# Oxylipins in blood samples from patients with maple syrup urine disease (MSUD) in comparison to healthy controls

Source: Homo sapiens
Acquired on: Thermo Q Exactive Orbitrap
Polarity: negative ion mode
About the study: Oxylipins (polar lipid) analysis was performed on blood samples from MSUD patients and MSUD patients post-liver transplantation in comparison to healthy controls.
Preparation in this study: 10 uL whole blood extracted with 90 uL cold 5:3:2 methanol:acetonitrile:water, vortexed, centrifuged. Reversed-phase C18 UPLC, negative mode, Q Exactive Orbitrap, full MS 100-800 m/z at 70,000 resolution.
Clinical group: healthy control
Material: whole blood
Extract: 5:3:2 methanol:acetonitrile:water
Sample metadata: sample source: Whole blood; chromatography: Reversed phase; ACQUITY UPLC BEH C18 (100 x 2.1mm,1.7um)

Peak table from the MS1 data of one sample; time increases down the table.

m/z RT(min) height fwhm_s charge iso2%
237.099 0.40 1.8e5 25 - -
142.040 0.40 1.4e5 11 - -
209.068 0.40 1.4e5 5 - -
156.040 0.40 1.4e5 8 - -
223.083 0.40 1.3e5 6 - -
147.030 0.40 1.0e5 8 - -
104.024 0.40 1.0e5 12 - -
115.029 0.40 1.0e5 9 - -
244.084 0.40 9.9e4 7 - -
133.059 0.40 9.8e4 16 - -
232.922 0.51 3.4e5 2 - -
255.135 0.51 2.1e5 11 - -
114.935 0.51 1.1e5 6 - -
222.932 0.51 1.1e5 6 - -
236.140 0.51 1.1e5 10 - -
136.939 0.52 5.5e5 5 - -
156.998 0.52 4.6e5 4 - -
332.927 0.52 3.9e5 5 - -
203.004 0.52 3.8e5 4 - -
120.953 0.52 3.0e5 5 - -
210.940 0.52 2.9e5 5 - -
217.020 0.52 2.3e5 4 - -
155.978 0.52 2.1e5 5 - -
171.014 0.52 1.8e5 5 - -
142.982 0.52 1.7e5 3 - -
256.130 0.52 1.7e5 11 - -
220.971 0.52 1.7e5 5 - -
278.925 0.52 1.6e5 4 - -
208.952 0.52 1.6e5 4 - -
286.921 0.52 1.6e5 4 - -
408.934 0.52 1.3e5 2 - -
210.950 0.52 1.3e5 4 - -
122.951 0.52 1.3e5 4 - -
346.903 0.52 1.2e5 2 - -
208.960 0.52 1.2e5 4 - -
362.881 0.52 1.1e5 2 - -
229.020 0.52 1.1e5 3 - -
139.086 0.52 1.0e5 7 - -
230.909 0.52 1.0e5 4 - -
202.108 0.52 1.0e5 10 - -
421.887 0.53 1.7e5 3 - -
392.897 0.53 1.5e5 4 - -
306.910 0.53 3.0e5 5 - -
506.877 0.53 2.6e5 3 - -
270.980 0.53 2.6e5 5 - -
322.933 0.53 2.4e5 4 - -
158.970 0.53 2.0e5 3 - -
316.985 0.53 1.8e5 4 - -
303.947 0.53 1.7e5 4 - -
400.902 0.53 1.6e5 3 - -
294.902 0.53 1.3e5 4 - -
297.878 0.53 1.1e5 4 - -
428.930 0.53 1.1e5 2 - -
294.893 0.54 8.3e5 4 1 -
320.936 0.54 3.8e5 4 - -
408.874 0.54 3.4e5 4 - -
322.942 0.54 3.2e5 4 1 -
206.955 0.54 2.7e5 6 - -
359.946 0.54 2.6e5 4 - -
603.885 0.54 2.6e5 3 - -
424.851 0.54 2.5e5 3 - -
360.942 0.54 2.2e5 4 - -
437.865 0.54 1.9e5 4 - -
310.871 0.54 1.8e5 4 - -
436.867 0.54 1.5e5 3 - -
410.872 0.54 1.4e5 3 - -
275.906 0.54 1.2e5 2 - -
294.885 0.54 1.2e5 4 - -
384.961 0.54 1.1e5 3 - -
514.918 0.54 1.1e5 3 - -
364.901 0.54 1.1e5 3 - -
211.108 0.54 1.1e5 11 - -
254.899 0.54 1.0e5 3 - -
649.855 0.54 1.0e5 2 - -
428.917 0.54 1.0e5 3 - -
442.896 0.54 9.7e4 2 - -
288.951 0.54 9.5e4 3 - -
501.921 0.54 7.0e5 4 - -
307.907 0.54 4.3e5 5 - -
474.922 0.54 4.2e5 4 1 -
632.877 0.54 2.9e5 3 1 -
422.887 0.54 2.7e5 4 1 -
522.854 0.54 2.6e5 3 1 -
762.835 0.54 2.3e5 3 - -
232.998 0.54 2.1e5 5 - -
102.987 0.54 2.1e5 6 - -
376.909 0.54 1.9e5 4 - -
401.950 0.54 1.6e5 3 - -
416.879 0.54 1.3e5 3 - -
284.995 0.54 1.3e5 3 - -
792.791 0.54 1.3e5 2 - -
287.970 0.54 1.2e5 2 - -
390.934 0.55 3.1e5 4 - -
280.913 0.55 3.0e5 4 - -
305.918 0.55 2.7e5 4 - -
746.858 0.55 2.3e5 3 - -
332.963 0.55 2.0e5 4 - -
535.874 0.55 1.8e5 3 - -
504.915 0.55 1.8e5 3 - -
116.985 0.55 1.5e5 5 - -
507.876 0.55 1.2e5 3 - -
427.921 0.55 1.0e5 2 - -
392.888 0.55 2.7e5 3 - -
417.928 0.55 2.5e5 4 - -
538.831 0.55 1.8e5 3 - -
450.894 0.55 1.5e5 3 - -
296.890 0.55 1.4e5 4 - -
252.901 0.55 1.4e5 3 - -
378.907 0.55 1.3e5 3 - -
374.922 0.55 1.3e5 3 - -
132.987 0.55 1.3e5 4 - -
552.845 0.55 1.1e5 2 - -
336.949 0.55 1.1e5 3 - -
278.908 0.56 6.4e5 5 - -
630.878 0.56 4.1e5 3 - -
631.879 0.56 3.4e5 3 - -
760.836 0.56 3.2e5 3 1 -
336.913 0.56 2.4e5 4 - -
744.859 0.56 2.2e5 3 - -
614.900 0.56 2.1e5 3 - -
745.860 0.56 2.0e5 2 - -
426.919 0.56 1.8e5 3 - -
536.868 0.56 1.7e5 3 - -
588.904 0.56 1.3e5 2 - -
377.912 0.56 1.2e5 2 - -
564.830 0.56 1.1e5 2 - -
306.919 0.56 9.6e4 2 - -
488.902 0.56 7.7e5 3 1 55
548.853 0.56 7.3e5 3 1 23
502.918 0.56 7.2e5 4 1 -
472.925 0.56 7.1e5 4 - -
434.872 0.56 6.7e5 4 - -
618.861 0.56 5.8e5 3 1 55
504.880 0.56 4.7e5 3 1 -
473.926 0.56 4.3e5 4 - -
602.883 0.56 4.3e5 3 - -
646.855 0.56 4.0e5 3 1 56
604.881 0.56 3.1e5 3 1 -
662.833 0.56 3.1e5 3 1 -
189.007 0.56 3.1e5 5 - -
520.891 0.56 2.6e5 3 - -
776.813 0.56 2.5e5 3 1 -
634.838 0.56 2.4e5 3 - -
616.899 0.56 1.6e5 3 1 -
586.905 0.56 1.5e5 3 - -
636.834 0.56 1.4e5 3 - -
615.901 0.56 1.4e5 2 - -
678.810 0.56 1.4e5 2 - -
409.874 0.56 1.3e5 3 - -
446.943 0.56 1.3e5 3 - -
747.859 0.56 1.3e5 2 - -
139.983 0.56 1.2e5 4 - -
338.910 0.56 1.2e5 3 - -
350.929 0.56 9.4e4 3 - -
433.905 0.56 9.2e4 2 - -
734.839 0.56 8.9e4 2 - -
292.930 0.57 5.4e5 4 - -
358.945 0.57 5.4e5 4 - -
406.910 0.57 3.9e5 3 - -
308.907 0.57 2.9e5 5 - -
286.975 0.57 1.7e5 4 - -
286.957 0.57 1.6e5 4 - -
394.885 0.57 1.5e5 3 - -
763.837 0.57 1.4e5 2 - -
269.960 0.57 1.1e5 3 - -
253.964 0.57 1.1e5 3 - -
118.965 0.57 5.4e5 6 - -
178.948 0.57 5.2e5 6 - -
600.862 0.57 5.1e5 1 1 -
373.059 0.57 5.0e5 2 1 -
556.890 0.57 4.7e5 1 1 -
426.932 0.57 4.5e5 2 1 -
275.056 0.57 4.2e5 2 - -
454.927 0.57 4.1e5 2 1 45
389.037 0.57 4.1e5 2 - -
616.839 0.57 3.9e5 1 - -
359.044 0.57 3.9e5 1 - -
173.030 0.57 3.6e5 5 - -
584.885 0.57 3.5e5 4 - -
234.935 0.57 3.3e5 4 - -
266.925 0.57 2.8e5 4 - -
260.942 0.57 2.5e5 5 - -
375.021 0.57 2.4e5 2 - -
216.969 0.57 2.1e5 4 - -
236.932 0.57 1.9e5 4 - -
686.849 0.57 1.5e5 3 - -
334.952 0.57 1.5e5 4 - -
586.884 0.57 1.4e5 3 - -
382.023 0.57 1.4e5 1 - -
209.104 0.57 1.1e5 2 - -
302.953 0.57 1.0e5 4 - -
150.953 0.57 9.8e4 4 - -
502.857 0.58 4.5e5 2 - -
684.824 0.58 3.0e5 1 - -
222.037 0.58 3.0e5 2 - -
572.866 0.58 2.9e5 2 - -
442.908 0.58 2.7e5 2 - -
117.039 0.58 1.3e5 5 - -
119.033 0.58 1.0e5 2 - -
205.073 0.58 9.9e4 2 - -
